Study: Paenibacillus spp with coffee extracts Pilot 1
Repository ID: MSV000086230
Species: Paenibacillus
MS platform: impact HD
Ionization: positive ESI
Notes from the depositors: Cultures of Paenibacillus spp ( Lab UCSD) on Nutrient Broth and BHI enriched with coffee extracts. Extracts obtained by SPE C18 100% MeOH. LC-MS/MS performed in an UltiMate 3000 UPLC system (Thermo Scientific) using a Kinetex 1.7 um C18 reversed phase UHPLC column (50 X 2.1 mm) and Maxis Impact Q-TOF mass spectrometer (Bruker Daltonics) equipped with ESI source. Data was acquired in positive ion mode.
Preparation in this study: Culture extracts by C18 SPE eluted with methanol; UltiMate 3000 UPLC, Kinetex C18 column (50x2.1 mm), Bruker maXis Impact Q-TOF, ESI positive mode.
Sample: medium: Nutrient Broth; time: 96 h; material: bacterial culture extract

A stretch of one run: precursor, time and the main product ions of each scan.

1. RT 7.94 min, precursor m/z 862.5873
<peaks>
m=157.095 h=5
m=799.209 h=5
m=804.208 h=4
m=804.547 h=3
m=813.552 h=9
m=813.883 h=11
m=814.220 h=9
m=814.556 h=5
m=833.234 h=4
m=833.563 h=4
m=833.896 h=4
m=859.097 h=10
m=859.591 h=8
m=862.586 h=100
</peaks>

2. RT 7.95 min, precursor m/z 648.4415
<peaks>
m=117.058 h=1
m=389.243 h=1
m=648.441 h=100
</peaks>

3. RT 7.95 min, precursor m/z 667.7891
<peaks>
m=647.768 h=1
m=648.106 h=25
m=648.441 h=21
m=648.775 h=12
m=649.110 h=5
m=649.444 h=2
m=666.105 h=1
m=667.788 h=100
</peaks>

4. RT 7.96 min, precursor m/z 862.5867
<peaks>
m=157.093 h=8
m=799.207 h=5
m=799.540 h=5
m=804.541 h=5
m=813.547 h=9
m=813.886 h=13
m=814.223 h=7
m=814.554 h=5
m=833.232 h=5
m=858.605 h=4
m=859.103 h=8
m=859.335 h=5
m=859.590 h=9
m=862.584 h=100
</peaks>

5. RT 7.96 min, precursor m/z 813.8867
<peaks>
m=753.521 h=4
m=765.182 h=4
m=765.515 h=5
m=789.531 h=4
m=789.864 h=4
m=796.550 h=4
m=797.298 h=4
m=811.059 h=5
m=811.313 h=11
m=811.556 h=11
m=811.811 h=13
m=812.061 h=11
m=812.312 h=5
m=813.886 h=100
</peaks>

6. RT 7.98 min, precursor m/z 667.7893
<peaks>
m=519.257 h=1
m=647.773 h=1
m=648.106 h=22
m=648.441 h=16
m=648.776 h=12
m=649.112 h=4
m=649.444 h=1
m=667.789 h=100
</peaks>

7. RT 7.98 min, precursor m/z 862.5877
<peaks>
m=157.094 h=9
m=799.206 h=7
m=799.547 h=6
m=804.534 h=4
m=813.551 h=8
m=813.888 h=12
m=814.221 h=11
m=833.233 h=5
m=833.574 h=4
m=859.103 h=13
m=859.337 h=4
m=859.596 h=7
m=860.101 h=5
m=862.586 h=100
</peaks>

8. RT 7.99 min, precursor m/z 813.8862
<peaks>
m=648.109 h=5
m=753.267 h=7
m=753.523 h=6
m=789.531 h=7
m=789.866 h=6
m=790.200 h=5
m=796.798 h=6
m=811.061 h=5
m=811.313 h=10
m=811.560 h=13
m=811.811 h=13
m=812.053 h=7
m=812.310 h=9
m=813.886 h=100
</peaks>

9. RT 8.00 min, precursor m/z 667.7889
<peaks>
m=117.057 h=1
m=186.099 h=1
m=389.243 h=1
m=519.255 h=1
m=647.434 h=1
m=648.108 h=14
m=648.441 h=14
m=648.774 h=7
m=649.111 h=2
m=649.441 h=2
m=666.116 h=1
m=667.788 h=100
</peaks>

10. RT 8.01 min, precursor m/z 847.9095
<peaks>
m=685.438 h=7
m=686.443 h=3
m=789.871 h=4
m=798.876 h=5
m=799.211 h=6
m=801.057 h=4
m=811.562 h=3
m=823.547 h=4
m=828.234 h=3
m=828.560 h=7
m=844.583 h=4
m=844.821 h=4
m=845.076 h=6
m=847.908 h=100
</peaks>

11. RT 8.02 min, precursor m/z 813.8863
<peaks>
m=765.522 h=6
m=789.532 h=5
m=789.863 h=8
m=790.200 h=7
m=796.795 h=6
m=797.300 h=6
m=797.548 h=8
m=811.059 h=6
m=811.315 h=13
m=811.559 h=17
m=811.809 h=16
m=812.064 h=14
m=812.312 h=9
m=813.886 h=100
</peaks>

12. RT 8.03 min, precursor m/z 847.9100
<peaks>
m=685.442 h=4
m=789.533 h=4
m=789.867 h=4
m=798.875 h=6
m=799.209 h=6
m=799.543 h=5
m=818.561 h=3
m=818.892 h=3
m=828.554 h=4
m=844.334 h=3
m=844.578 h=4
m=844.830 h=5
m=845.076 h=4
m=847.909 h=100
</peaks>

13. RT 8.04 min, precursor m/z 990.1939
<peaks>
m=864.598 h=4
m=865.102 h=4
m=881.934 h=2
m=930.300 h=6
m=930.631 h=8
m=930.966 h=7
m=931.298 h=3
m=945.310 h=3
m=960.669 h=15
m=961.171 h=12
m=961.673 h=6
m=964.657 h=3
m=988.686 h=15
m=990.193 h=100
</peaks>

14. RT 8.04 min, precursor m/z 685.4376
<peaks>
m=519.257 h=3
m=666.786 h=4
m=667.116 h=5
m=667.453 h=27
m=667.787 h=27
m=668.123 h=13
m=668.456 h=5
m=681.797 h=4
m=682.129 h=42
m=682.463 h=57
m=682.799 h=38
m=683.134 h=16
m=683.469 h=7
m=685.437 h=100
</peaks>

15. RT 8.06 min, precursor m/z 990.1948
<peaks>
m=864.603 h=3
m=881.928 h=2
m=882.269 h=2
m=930.296 h=5
m=930.630 h=8
m=930.967 h=7
m=931.299 h=4
m=945.307 h=2
m=960.666 h=8
m=961.172 h=6
m=961.674 h=3
m=964.653 h=3
m=988.685 h=12
m=990.194 h=100
</peaks>

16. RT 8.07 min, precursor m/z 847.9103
<peaks>
m=667.455 h=4
m=685.437 h=7
m=686.438 h=3
m=789.873 h=4
m=790.206 h=3
m=798.874 h=7
m=799.208 h=6
m=799.547 h=4
m=819.224 h=3
m=844.576 h=6
m=844.827 h=5
m=845.074 h=4
m=845.571 h=3
m=847.908 h=100
</peaks>

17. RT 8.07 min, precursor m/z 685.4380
<peaks>
m=666.784 h=5
m=667.115 h=6
m=667.455 h=36
m=667.788 h=25
m=668.125 h=16
m=668.456 h=6
m=681.796 h=4
m=682.129 h=46
m=682.200 h=3
m=682.465 h=63
m=682.799 h=36
m=683.132 h=16
m=683.466 h=6
m=685.437 h=100
</peaks>

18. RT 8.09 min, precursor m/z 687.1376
<peaks>
m=666.784 h=5
m=667.122 h=6
m=667.455 h=52
m=667.789 h=44
m=668.124 h=23
m=668.457 h=11
m=685.438 h=96
m=687.137 h=100
</peaks>

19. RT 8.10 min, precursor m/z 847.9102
<peaks>
m=667.455 h=3
m=685.437 h=8
m=790.195 h=3
m=798.872 h=6
m=799.215 h=6
m=799.543 h=6
m=799.883 h=4
m=818.561 h=4
m=823.888 h=4
m=844.578 h=8
m=844.826 h=7
m=845.075 h=4
m=845.329 h=4
m=847.911 h=100
</peaks>

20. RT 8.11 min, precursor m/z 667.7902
<peaks>
m=117.058 h=1
m=648.109 h=1
m=648.444 h=1
m=648.781 h=1
m=667.790 h=100
</peaks>

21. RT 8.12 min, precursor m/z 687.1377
<peaks>
m=667.114 h=3
m=667.456 h=47
m=667.789 h=38
m=668.122 h=20
m=668.459 h=9
m=668.794 h=3
m=685.439 h=81
m=687.137 h=100
</peaks>

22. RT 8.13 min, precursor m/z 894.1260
<peaks>
m=832.900 h=8
m=833.233 h=7
m=833.569 h=6
m=833.908 h=3
m=847.576 h=3
m=847.912 h=3
m=848.248 h=2
m=864.603 h=4
m=865.102 h=3
m=867.259 h=4
m=867.591 h=5
m=867.929 h=4
m=892.608 h=2
m=894.125 h=100
</peaks>

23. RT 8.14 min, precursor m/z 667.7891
<peaks>
m=389.240 h=1
m=409.255 h=1
m=447.286 h=1
m=648.109 h=1
m=667.789 h=100
</peaks>

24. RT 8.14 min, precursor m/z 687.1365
<peaks>
m=667.454 h=35
m=667.789 h=31
m=668.123 h=18
m=668.457 h=7
m=685.438 h=67
m=687.137 h=100
</peaks>

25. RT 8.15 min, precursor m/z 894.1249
<peaks>
m=157.094 h=2
m=832.899 h=5
m=833.234 h=8
m=833.567 h=6
m=833.900 h=3
m=847.576 h=2
m=847.906 h=2
m=848.583 h=1
m=867.256 h=3
m=867.591 h=4
m=867.927 h=3
m=868.260 h=1
m=892.610 h=1
m=894.125 h=100
</peaks>

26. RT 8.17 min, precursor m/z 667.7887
<peaks>
m=117.058 h=1
m=186.098 h=1
m=389.242 h=1
m=496.325 h=1
m=667.788 h=100
</peaks>

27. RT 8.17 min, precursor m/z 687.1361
<peaks>
m=667.453 h=30
m=667.787 h=26
m=668.121 h=15
m=668.454 h=6
m=685.436 h=73
m=687.136 h=100
</peaks>

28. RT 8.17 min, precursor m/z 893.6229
<peaks>
m=157.093 h=3
m=832.897 h=6
m=833.234 h=6
m=833.567 h=4
m=833.902 h=3
m=834.238 h=1
m=838.235 h=1
m=847.571 h=1
m=866.923 h=3
m=867.256 h=7
m=867.590 h=7
m=867.924 h=4
m=868.263 h=2
m=893.621 h=100
</peaks>

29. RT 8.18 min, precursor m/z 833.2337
<peaks>
m=667.451 h=7
m=667.789 h=5
m=685.438 h=19
m=686.441 h=6
m=784.537 h=5
m=784.874 h=4
m=791.274 h=6
m=808.881 h=4
m=809.214 h=6
m=811.562 h=5
m=811.811 h=4
m=813.291 h=4
m=813.547 h=9
m=833.231 h=100
</peaks>

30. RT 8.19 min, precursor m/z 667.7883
<peaks>
m=186.098 h=1
m=389.243 h=1
m=409.259 h=1
m=438.280 h=1
m=447.285 h=1
m=667.788 h=100
</peaks>

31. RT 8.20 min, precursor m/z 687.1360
<peaks>
m=667.453 h=17
m=667.788 h=13
m=668.122 h=8
m=668.456 h=4
m=685.436 h=100
m=687.135 h=68
</peaks>

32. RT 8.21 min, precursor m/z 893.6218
<peaks>
m=157.094 h=3
m=668.116 h=1
m=832.891 h=4
m=833.231 h=6
m=833.569 h=4
m=833.901 h=3
m=834.240 h=1
m=838.568 h=1
m=866.917 h=3
m=867.255 h=7
m=867.589 h=6
m=867.923 h=3
m=868.260 h=2
m=893.621 h=100
</peaks>

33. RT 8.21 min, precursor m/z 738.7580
<peaks>
m=667.455 h=11
m=667.789 h=13
m=668.123 h=9
m=686.127 h=9
m=686.461 h=11
m=686.801 h=45
m=687.136 h=41
m=687.467 h=23
m=716.151 h=10
m=735.499 h=26
m=735.832 h=28
m=736.168 h=15
m=736.498 h=9
m=738.756 h=100
</peaks>

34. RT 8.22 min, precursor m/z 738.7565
<peaks>
m=667.451 h=15
m=667.788 h=15
m=686.469 h=11
m=686.800 h=49
m=687.135 h=50
m=687.472 h=28
m=687.802 h=10
m=716.821 h=9
m=718.225 h=9
m=735.498 h=30
m=735.835 h=28
m=736.169 h=20
m=736.499 h=9
m=738.758 h=100
</peaks>

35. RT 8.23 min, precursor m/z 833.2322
<peaks>
m=667.456 h=4
m=667.787 h=4
m=685.436 h=67
m=686.441 h=26
m=686.801 h=4
m=687.441 h=8
m=791.273 h=7
m=796.805 h=4
m=808.881 h=5
m=809.210 h=6
m=809.541 h=5
m=813.795 h=4
m=816.805 h=4
m=833.231 h=100
</peaks>

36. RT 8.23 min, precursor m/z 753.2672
<peaks>
m=667.452 h=20
m=667.792 h=20
m=685.434 h=65
m=686.442 h=38
m=738.502 h=17
m=738.758 h=23
m=739.008 h=21
m=749.764 h=19
m=750.011 h=18
m=750.173 h=60
m=750.510 h=67
m=750.843 h=43
m=751.177 h=27
m=753.266 h=100
</peaks>

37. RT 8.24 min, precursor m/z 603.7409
<peaks>
m=104.958 h=2
m=157.096 h=2
m=172.954 h=2
m=186.971 h=3
m=268.980 h=3
m=350.964 h=1
m=519.256 h=23
m=520.261 h=5
m=521.261 h=1
m=589.385 h=1
m=601.381 h=1
m=601.527 h=3
m=603.740 h=100
</peaks>

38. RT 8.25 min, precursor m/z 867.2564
<peaks>
m=685.438 h=4
m=808.880 h=4
m=809.210 h=3
m=818.220 h=4
m=818.553 h=3
m=818.889 h=6
m=837.911 h=3
m=847.908 h=4
m=848.242 h=2
m=848.574 h=3
m=864.598 h=8
m=865.099 h=8
m=865.604 h=17
m=867.256 h=100
</peaks>

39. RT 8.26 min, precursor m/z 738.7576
<peaks>
m=667.452 h=13
m=686.130 h=10
m=686.465 h=12
m=686.800 h=59
m=687.137 h=58
m=687.470 h=31
m=687.802 h=14
m=716.148 h=10
m=716.486 h=11
m=735.499 h=33
m=735.836 h=31
m=736.165 h=17
m=736.501 h=19
m=738.757 h=100
</peaks>

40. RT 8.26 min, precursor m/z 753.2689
<peaks>
m=667.453 h=13
m=685.437 h=87
m=686.440 h=43
m=738.505 h=13
m=738.760 h=20
m=739.005 h=17
m=749.766 h=13
m=749.841 h=15
m=750.018 h=13
m=750.176 h=54
m=750.511 h=59
m=750.846 h=43
m=751.176 h=18
m=753.270 h=100
</peaks>

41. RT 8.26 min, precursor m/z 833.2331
<peaks>
m=667.451 h=5
m=685.437 h=100
m=686.442 h=45
m=686.799 h=4
m=687.449 h=9
m=779.524 h=4
m=779.859 h=5
m=791.276 h=4
m=791.524 h=5
m=796.805 h=4
m=808.881 h=5
m=829.530 h=4
m=829.823 h=5
m=833.233 h=83
</peaks>

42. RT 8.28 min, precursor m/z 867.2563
<peaks>
m=685.442 h=3
m=686.797 h=3
m=687.459 h=3
m=808.881 h=3
m=809.212 h=5
m=818.228 h=3
m=818.560 h=7
m=818.888 h=4
m=819.233 h=3
m=837.907 h=4
m=864.597 h=5
m=865.099 h=7
m=865.605 h=15
m=867.256 h=100
</peaks>

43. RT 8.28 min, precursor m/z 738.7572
<peaks>
m=686.462 h=8
m=686.799 h=58
m=687.136 h=59
m=687.471 h=35
m=687.803 h=16
m=716.150 h=10
m=716.490 h=8
m=718.230 h=10
m=718.482 h=9
m=735.501 h=33
m=735.836 h=35
m=736.168 h=29
m=736.502 h=12
m=738.757 h=100
</peaks>

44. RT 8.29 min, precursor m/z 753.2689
<peaks>
m=685.436 h=100
m=686.439 h=49
m=687.443 h=15
m=738.504 h=14
m=738.760 h=18
m=739.009 h=17
m=749.761 h=12
m=749.840 h=12
m=750.012 h=14
m=750.173 h=45
m=750.510 h=55
m=750.844 h=36
m=751.179 h=17
m=753.268 h=87
</peaks>

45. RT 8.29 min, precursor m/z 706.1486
<peaks>
m=551.327 h=8
m=607.392 h=12
m=663.455 h=13
m=686.130 h=9
m=686.464 h=9
m=686.800 h=48
m=687.136 h=41
m=687.470 h=32
m=687.805 h=14
m=702.480 h=8
m=703.717 h=8
m=703.969 h=8
m=704.214 h=9
m=706.148 h=100
</peaks>

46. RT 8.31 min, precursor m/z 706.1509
<peaks>
m=551.328 h=8
m=607.391 h=12
m=663.456 h=12
m=686.133 h=7
m=686.465 h=8
m=686.803 h=38
m=687.138 h=37
m=687.471 h=31
m=687.809 h=10
m=702.484 h=7
m=702.819 h=6
m=703.717 h=7
m=703.972 h=6
m=706.150 h=100
</peaks>

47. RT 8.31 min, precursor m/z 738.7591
<peaks>
m=686.802 h=64
m=687.138 h=71
m=687.470 h=39
m=687.806 h=14
m=688.136 h=8
m=716.153 h=7
m=718.233 h=7
m=718.474 h=7
m=735.166 h=6
m=735.501 h=39
m=735.838 h=41
m=736.170 h=24
m=736.504 h=12
m=738.759 h=100
</peaks>

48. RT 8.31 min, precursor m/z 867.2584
<peaks>
m=685.434 h=5
m=686.800 h=3
m=818.222 h=4
m=818.564 h=6
m=818.895 h=4
m=819.236 h=3
m=822.815 h=3
m=837.908 h=3
m=864.076 h=3
m=864.328 h=3
m=864.585 h=5
m=865.102 h=6
m=865.611 h=13
m=867.258 h=100
</peaks>

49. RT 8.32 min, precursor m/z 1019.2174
<peaks>
m=901.284 h=3
m=901.614 h=2
m=935.300 h=2
m=964.322 h=4
m=964.656 h=4
m=964.993 h=4
m=965.326 h=3
m=989.694 h=4
m=990.197 h=4
m=990.709 h=2
m=996.697 h=2
m=998.671 h=2
m=1017.703 h=11
m=1019.215 h=100
</peaks>

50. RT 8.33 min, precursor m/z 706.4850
<peaks>
m=495.261 h=3
m=551.327 h=7
m=607.392 h=9
m=608.393 h=3
m=663.457 h=9
m=686.136 h=3
m=686.463 h=5
m=686.803 h=44
m=687.137 h=37
m=687.472 h=19
m=687.806 h=10
m=703.716 h=4
m=703.967 h=4
m=706.485 h=100
</peaks>

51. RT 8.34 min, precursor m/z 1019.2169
<peaks>
m=900.950 h=2
m=901.282 h=2
m=901.611 h=2
m=934.971 h=2
m=964.318 h=3
m=964.657 h=4
m=964.986 h=3
m=965.324 h=2
m=989.680 h=1
m=990.185 h=2
m=990.697 h=2
m=999.023 h=2
m=1017.702 h=6
m=1019.216 h=100
</peaks>

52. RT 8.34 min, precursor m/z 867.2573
<peaks>
m=685.442 h=9
m=687.136 h=4
m=687.473 h=4
m=813.546 h=4
m=818.223 h=4
m=818.559 h=7
m=818.891 h=5
m=837.567 h=4
m=838.238 h=3
m=843.243 h=4
m=864.599 h=6
m=865.095 h=5
m=865.609 h=18
m=867.258 h=100
</peaks>

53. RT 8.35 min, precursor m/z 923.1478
<peaks>
m=866.922 h=11
m=867.256 h=15
m=867.594 h=10
m=867.928 h=8
m=900.946 h=7
m=901.279 h=11
m=901.611 h=7
m=901.951 h=4
m=920.295 h=10
m=920.628 h=14
m=920.959 h=11
m=921.295 h=9
m=921.634 h=5
m=923.146 h=100
</peaks>

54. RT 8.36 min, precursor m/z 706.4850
<peaks>
m=495.265 h=4
m=551.327 h=6
m=607.391 h=7
m=608.393 h=3
m=663.453 h=7
m=664.459 h=3
m=686.128 h=2
m=686.802 h=35
m=687.137 h=30
m=687.470 h=20
m=687.806 h=8
m=688.140 h=3
m=703.721 h=2
m=706.484 h=100
</peaks>

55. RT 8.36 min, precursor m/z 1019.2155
<peaks>
m=175.106 h=2
m=901.281 h=2
m=901.610 h=2
m=923.651 h=1
m=935.640 h=1
m=964.327 h=2
m=964.651 h=2
m=964.990 h=3
m=989.701 h=1
m=1016.044 h=2
m=1016.382 h=2
m=1016.725 h=1
m=1017.698 h=6
m=1019.214 h=100
</peaks>

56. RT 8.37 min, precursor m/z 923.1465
<peaks>
m=866.920 h=5
m=867.259 h=10
m=867.588 h=8
m=867.923 h=4
m=900.945 h=5
m=901.282 h=11
m=901.614 h=8
m=901.951 h=4
m=920.295 h=7
m=920.627 h=11
m=920.960 h=9
m=921.298 h=6
m=921.630 h=4
m=923.145 h=100
</peaks>

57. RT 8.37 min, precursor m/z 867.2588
<peaks>
m=685.435 h=10
m=686.453 h=4
m=686.799 h=4
m=818.554 h=7
m=818.893 h=4
m=827.787 h=4
m=837.574 h=4
m=837.900 h=4
m=843.570 h=4
m=864.588 h=8
m=864.825 h=4
m=865.110 h=5
m=865.604 h=16
m=867.255 h=100
</peaks>

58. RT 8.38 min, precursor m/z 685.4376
<peaks>
m=685.437 h=100
</peaks>

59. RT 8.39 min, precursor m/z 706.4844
<peaks>
m=495.265 h=3
m=551.326 h=5
m=552.330 h=2
m=607.390 h=8
m=608.392 h=3
m=663.456 h=6
m=664.460 h=2
m=686.460 h=1
m=686.802 h=29
m=687.137 h=27
m=687.472 h=13
m=687.803 h=7
m=688.137 h=3
m=706.484 h=100
</peaks>

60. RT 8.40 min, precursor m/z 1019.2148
<peaks>
m=117.057 h=2
m=175.106 h=1
m=901.286 h=2
m=901.611 h=2
m=916.623 h=1
m=935.295 h=2
m=935.633 h=2
m=964.667 h=1
m=996.698 h=1
m=998.339 h=1
m=998.688 h=2
m=1016.369 h=1
m=1017.696 h=4
m=1019.215 h=100
</peaks>

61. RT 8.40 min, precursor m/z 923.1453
<peaks>
m=866.920 h=5
m=867.256 h=8
m=867.593 h=5
m=900.950 h=7
m=901.280 h=8
m=901.614 h=6
m=901.951 h=3
m=902.282 h=2
m=920.296 h=7
m=920.625 h=10
m=920.961 h=12
m=921.296 h=5
m=921.625 h=3
m=923.145 h=100
</peaks>

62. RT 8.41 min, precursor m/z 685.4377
<peaks>
m=685.437 h=100
</peaks>

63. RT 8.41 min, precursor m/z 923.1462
<peaks>
m=685.439 h=3
m=866.913 h=3
m=867.259 h=5
m=867.590 h=3
m=900.946 h=5
m=901.281 h=8
m=901.615 h=6
m=901.948 h=4
m=920.293 h=6
m=920.631 h=10
m=920.961 h=10
m=921.296 h=6
m=921.627 h=5
m=923.146 h=100
</peaks>

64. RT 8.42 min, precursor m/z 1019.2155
<peaks>
m=901.276 h=1
m=901.607 h=1
m=923.647 h=1
m=935.639 h=2
m=964.325 h=1
m=964.657 h=2
m=964.987 h=1
m=996.697 h=1
m=998.685 h=1
m=999.013 h=1
m=1016.049 h=1
m=1016.708 h=1
m=1017.708 h=3
m=1019.215 h=100
</peaks>

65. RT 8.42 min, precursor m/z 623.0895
<peaks>
m=99.042 h=1
m=157.093 h=2
m=206.118 h=1
m=540.000 h=3
m=619.762 h=1
m=621.424 h=3
m=623.089 h=100
</peaks>

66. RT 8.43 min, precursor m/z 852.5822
<peaks>
m=186.972 h=4
m=685.438 h=100
m=686.441 h=49
m=687.446 h=13
m=852.583 h=47
</peaks>

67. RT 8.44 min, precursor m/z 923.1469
<peaks>
m=866.924 h=4
m=867.258 h=5
m=867.591 h=3
m=900.945 h=5
m=901.281 h=7
m=901.615 h=6
m=901.952 h=4
m=902.280 h=2
m=920.291 h=8
m=920.631 h=14
m=920.964 h=13
m=921.292 h=5
m=921.632 h=4
m=923.146 h=100
</peaks>

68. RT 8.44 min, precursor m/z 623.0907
<peaks>
m=157.095 h=1
m=268.981 h=1
m=429.281 h=1
m=455.981 h=1
m=475.989 h=1
m=477.979 h=1
m=539.996 h=3
m=558.020 h=1
m=608.736 h=1
m=620.413 h=1
m=621.419 h=4
m=623.089 h=100
</peaks>

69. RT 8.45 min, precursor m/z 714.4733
<peaks>
m=686.802 h=88
m=687.138 h=100
m=687.473 h=61
m=687.805 h=37
m=688.139 h=19
m=688.479 h=6
m=696.469 h=4
m=711.479 h=7
</peaks>

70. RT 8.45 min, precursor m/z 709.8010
<peaks>
m=607.392 h=5
m=663.455 h=5
m=686.802 h=33
m=687.137 h=32
m=687.472 h=19
m=687.805 h=9
m=706.151 h=51
m=706.485 h=100
m=706.819 h=74
m=707.153 h=34
m=707.221 h=5
m=707.485 h=17
m=707.821 h=5
</peaks>

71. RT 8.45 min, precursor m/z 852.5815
<peaks>
m=186.971 h=6
m=685.439 h=100
m=686.443 h=44
m=687.447 h=11
m=852.582 h=54
</peaks>

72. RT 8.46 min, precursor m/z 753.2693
<peaks>
m=685.437 h=100
m=686.440 h=55
m=687.453 h=14
m=706.150 h=23
m=706.483 h=23
m=706.818 h=15
m=738.510 h=15
m=738.758 h=21
m=739.008 h=18
m=750.177 h=36
m=750.510 h=52
m=750.843 h=26
m=751.181 h=15
m=753.269 h=85
</peaks>

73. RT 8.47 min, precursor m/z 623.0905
<peaks>
m=99.043 h=1
m=157.095 h=2
m=186.970 h=2
m=206.115 h=1
m=215.141 h=1
m=228.961 h=1
m=413.968 h=1
m=475.991 h=1
m=477.980 h=1
m=540.000 h=3
m=558.018 h=1
m=619.431 h=2
m=621.418 h=2
m=623.089 h=100
</peaks>

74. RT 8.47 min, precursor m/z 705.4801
<peaks>
m=495.264 h=7
m=551.326 h=10
m=607.392 h=18
m=663.455 h=15
m=664.459 h=6
m=686.801 h=68
m=687.136 h=84
m=687.471 h=54
m=687.810 h=11
m=688.136 h=5
m=701.809 h=11
m=702.146 h=16
m=702.477 h=8
m=705.478 h=100
</peaks>

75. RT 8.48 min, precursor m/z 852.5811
<peaks>
m=186.970 h=4
m=685.438 h=100
m=686.441 h=52
m=687.140 h=4
m=687.447 h=14
m=805.793 h=5
m=806.293 h=4
m=852.582 h=76
</peaks>

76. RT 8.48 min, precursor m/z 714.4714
<peaks>
m=686.802 h=100
m=687.138 h=100
m=687.471 h=60
m=687.806 h=31
m=688.138 h=16
m=688.476 h=6
m=696.460 h=5
m=710.976 h=5
m=711.480 h=8
</peaks>

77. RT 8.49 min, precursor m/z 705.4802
<peaks>
m=117.058 h=6
m=447.284 h=5
m=495.266 h=6
m=551.325 h=11
m=607.389 h=10
m=663.452 h=9
m=686.802 h=67
m=687.136 h=66
m=687.470 h=41
m=687.806 h=13
m=701.814 h=8
m=702.146 h=10
m=702.480 h=6
m=705.477 h=100
</peaks>

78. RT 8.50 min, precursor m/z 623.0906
<peaks>
m=104.955 h=3
m=157.093 h=4
m=162.022 h=2
m=186.969 h=2
m=393.959 h=2
m=540.008 h=5
m=594.418 h=1
m=619.423 h=1
m=620.412 h=2
m=621.425 h=3
m=623.088 h=100
</peaks>

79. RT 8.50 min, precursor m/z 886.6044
<peaks>
m=687.135 h=4
m=828.225 h=4
m=828.562 h=5
m=828.894 h=4
m=837.571 h=6
m=837.902 h=6
m=838.576 h=4
m=867.587 h=5
m=883.608 h=8
m=883.865 h=14
m=884.114 h=14
m=884.365 h=8
m=884.614 h=7
m=886.604 h=100
</peaks>

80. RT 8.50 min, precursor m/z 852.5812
<peaks>
m=685.437 h=78
m=686.439 h=35
m=686.804 h=6
m=687.133 h=7
m=687.448 h=10
m=706.483 h=6
m=706.818 h=6
m=806.041 h=6
m=811.308 h=6
m=811.559 h=9
m=811.810 h=7
m=812.064 h=6
m=828.567 h=7
m=852.579 h=100
</peaks>

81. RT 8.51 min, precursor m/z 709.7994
<peaks>
m=686.800 h=15
m=687.136 h=17
m=687.470 h=10
m=687.806 h=4
m=706.148 h=49
m=706.484 h=100
m=706.818 h=72
m=707.152 h=32
m=707.223 h=5
m=707.482 h=16
m=707.821 h=4
</peaks>

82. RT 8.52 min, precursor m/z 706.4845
<peaks>
m=115.041 h=1
m=175.107 h=1
m=389.243 h=1
m=409.259 h=1
m=551.329 h=1
m=607.389 h=1
m=663.454 h=1
m=686.802 h=8
m=687.136 h=8
m=687.472 h=4
m=687.807 h=2
m=688.141 h=1
m=703.963 h=1
m=706.484 h=100
</peaks>

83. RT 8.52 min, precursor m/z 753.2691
<peaks>
m=685.437 h=33
m=686.442 h=13
m=706.149 h=32
m=706.483 h=34
m=706.820 h=17
m=725.499 h=13
m=738.509 h=12
m=738.756 h=23
m=739.008 h=17
m=749.842 h=16
m=750.176 h=30
m=750.511 h=33
m=750.846 h=23
m=753.270 h=100
</peaks>

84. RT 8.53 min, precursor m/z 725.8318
<peaks>
m=685.438 h=100
m=686.441 h=51
m=687.444 h=13
m=706.149 h=18
m=706.484 h=17
m=706.818 h=10
m=707.151 h=6
m=725.831 h=34
</peaks>

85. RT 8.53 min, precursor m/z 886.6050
<peaks>
m=706.150 h=5
m=706.486 h=4
m=706.824 h=4
m=828.558 h=4
m=837.573 h=4
m=837.904 h=7
m=842.306 h=4
m=857.257 h=3
m=883.611 h=6
m=883.863 h=9
m=884.114 h=11
m=884.363 h=8
m=884.622 h=5
m=886.603 h=100
</peaks>

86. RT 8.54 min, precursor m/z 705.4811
<peaks>
m=117.056 h=4
m=389.239 h=5
m=409.259 h=5
m=438.282 h=7
m=447.288 h=7
m=496.327 h=4
m=607.393 h=4
m=663.453 h=6
m=686.801 h=37
m=687.136 h=45
m=687.471 h=22
m=687.807 h=8
m=703.430 h=4
m=705.479 h=100
</peaks>

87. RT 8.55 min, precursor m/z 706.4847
<peaks>
m=117.057 h=1
m=175.108 h=1
m=389.240 h=1
m=409.260 h=1
m=438.287 h=1
m=447.290 h=1
m=467.299 h=1
m=496.325 h=1
m=686.802 h=5
m=687.136 h=4
m=687.470 h=3
m=687.805 h=1
m=688.139 h=1
m=706.485 h=100
</peaks>

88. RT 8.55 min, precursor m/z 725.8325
<peaks>
m=685.438 h=100
m=686.442 h=51
m=687.447 h=11
m=706.150 h=22
m=706.484 h=22
m=706.819 h=12
m=707.153 h=5
m=725.832 h=53
</peaks>

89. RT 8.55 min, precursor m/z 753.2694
<peaks>
m=685.436 h=23
m=706.150 h=40
m=706.486 h=40
m=706.822 h=19
m=725.494 h=19
m=725.833 h=17
m=726.163 h=13
m=738.509 h=14
m=738.759 h=21
m=739.007 h=17
m=749.843 h=21
m=750.175 h=26
m=750.512 h=27
m=753.270 h=100
</peaks>

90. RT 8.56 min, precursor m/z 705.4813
<peaks>
m=186.100 h=7
m=380.235 h=6
m=389.241 h=7
m=409.761 h=6
m=438.281 h=6
m=447.285 h=6
m=496.324 h=6
m=663.450 h=7
m=686.802 h=34
m=687.138 h=35
m=687.470 h=21
m=687.802 h=6
m=703.429 h=5
m=705.479 h=100
</peaks>

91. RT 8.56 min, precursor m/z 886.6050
<peaks>
m=706.151 h=4
m=706.483 h=4
m=828.223 h=4
m=837.913 h=7
m=838.245 h=5
m=842.564 h=5
m=862.577 h=4
m=883.624 h=5
m=883.870 h=18
m=884.115 h=13
m=884.366 h=10
m=884.617 h=6
m=884.856 h=5
m=886.606 h=100
</peaks>
